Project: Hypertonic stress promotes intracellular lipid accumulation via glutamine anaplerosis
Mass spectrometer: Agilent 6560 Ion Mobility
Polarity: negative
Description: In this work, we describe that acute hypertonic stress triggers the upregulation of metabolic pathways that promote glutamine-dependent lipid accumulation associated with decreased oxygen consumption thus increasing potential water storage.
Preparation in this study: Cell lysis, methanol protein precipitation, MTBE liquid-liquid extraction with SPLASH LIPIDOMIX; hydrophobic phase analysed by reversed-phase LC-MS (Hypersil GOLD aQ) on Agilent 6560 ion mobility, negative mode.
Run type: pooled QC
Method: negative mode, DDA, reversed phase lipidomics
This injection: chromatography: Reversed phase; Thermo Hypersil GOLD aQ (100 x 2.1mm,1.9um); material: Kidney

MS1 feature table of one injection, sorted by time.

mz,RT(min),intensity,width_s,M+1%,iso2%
417.210,4.78,9.5e3,20,-,-
650.403,4.79,4.9e3,12,46,-
523.287,4.82,7.7e3,16,-,-
510.292,4.86,9.5e3,23,26,-
617.365,4.94,4.8e3,23,-,-
512.337,4.96,7.0e3,10,-,-
997.625,4.99,5.8e3,10,52,-
608.319,5.00,5.3e3,15,-,-
557.322,5.00,3.8e3,15,-,-
1063.683,5.01,3.9e3,14,-,-
947.610,5.01,3.6e3,13,-,-
623.320,5.04,8.5e3,31,-,-
1023.640,5.04,4.7e3,20,64,26
423.384,5.05,4.3e3,15,-,-
1070.728,5.06,4.7e3,9,28,-
530.316,5.09,5.6e3,27,35,-
973.625,5.10,9.6e3,17,53,23
594.341,5.16,1.0e4,15,39,-
490.283,5.16,7.3e3,14,-,-
535.305,5.16,4.2e3,19,-,-
512.362,5.17,6.6e3,15,-,-
1100.774,5.17,5.1e3,8,-,-
571.376,5.17,3.8e3,13,-,-
980.670,5.18,1.1e4,10,51,-
641.377,5.18,6.4e3,12,41,-
454.284,5.18,5.2e3,12,-,-
1056.700,5.18,4.0e3,16,78,-
1030.685,5.19,4.9e3,14,-,-
1623.127,5.19,4.5e3,7,82,-
1088.696,5.20,1.1e4,11,37,13
508.333,5.21,5.5e3,18,-,-
634.335,5.21,3.5e3,23,-,-
583.334,5.23,3.5e3,17,-,-
1013.729,5.26,9.8e3,13,-,-
1014.731,5.30,5.8e3,12,-,-
664.419,5.31,7.0e3,9,-,-
271.228,5.32,5.6e3,13,-,-
957.598,5.35,9.7e3,7,51,-
971.681,5.35,4.9e3,7,47,-
487.310,5.36,4.4e3,12,-,-
546.281,5.38,4.3e3,14,57,-
579.357,5.42,5.7e3,15,-,-
532.343,5.42,3.9e3,12,-,-
959.646,5.43,8.8e3,11,47,24
417.286,5.45,1.1e4,14,39,-
474.286,5.50,7.1e3,7,29,-
516.311,5.50,6.4e3,20,42,-
1005.687,5.50,4.0e3,9,-,-
713.351,5.51,4.7e3,11,-,-
543.341,5.52,3.7e3,11,-,-
594.349,5.57,4.6e3,11,-,-
297.243,5.58,6.3e3,20,-,-
554.345,5.59,8.7e3,12,-,-
918.638,5.60,5.7e3,9,-,-
594.340,5.61,4.0e3,6,-,-
917.635,5.63,8.9e3,12,-,-
919.649,5.64,5.2e3,12,-,-
1033.718,5.64,5.0e3,10,56,-
1080.672,5.64,4.0e3,11,-,-
694.429,5.66,5.1e3,17,47,-
491.323,5.66,5.0e3,18,-,-
600.385,5.67,6.9e3,11,-,-
943.649,5.71,6.0e3,9,52,-
875.588,5.71,4.0e3,9,54,-
466.294,5.75,6.8e3,10,-,-
945.666,5.75,6.5e3,10,58,29
435.288,5.76,4.6e3,15,-,-
580.361,5.80,8.1e3,11,-,-
278.220,5.80,5.0e3,12,-,-
517.338,5.84,4.6e3,12,-,-
625.336,5.85,4.3e3,19,-,-
512.331,5.85,3.6e3,13,52,-
520.384,5.86,4.2e3,9,-,-
453.394,5.88,3.9e3,12,-,-
511.304,5.89,1.1e4,14,-,-
329.239,5.90,5.8e3,12,-,-
227.201,5.90,4.5e3,12,-,-
449.312,5.90,4.1e3,12,-,-
623.416,5.91,5.6e3,13,-,-
618.377,5.97,8.1e3,25,-,-
492.309,5.97,4.1e3,13,36,-
341.004,6.01,4.1e3,52,-,-
537.320,6.08,9.5e3,17,-,-
994.936,6.09,3.5e3,16,-,-
325.185,6.12,3.7e3,38,-,-
475.326,6.14,4.2e3,11,-,-
254.220,6.16,7.9e3,19,-,-
540.365,6.22,8.2e3,14,-,-
827.599,6.22,9.5e3,9,-,-
571.370,6.24,6.4e3,13,-,-
381.337,6.24,5.1e3,7,-,-
259.243,6.25,1.1e4,12,19,-
636.351,6.25,5.6e3,13,-,-
459.322,6.26,6.9e3,11,-,-
569.024,6.27,3.7e3,6,-,-
549.363,6.29,4.7e3,14,-,-
585.351,6.29,4.6e3,14,-,-
173.045,6.33,3.9e3,23,-,-
450.298,6.34,4.6e3,20,48,-
313.238,6.41,3.7e3,17,-,-
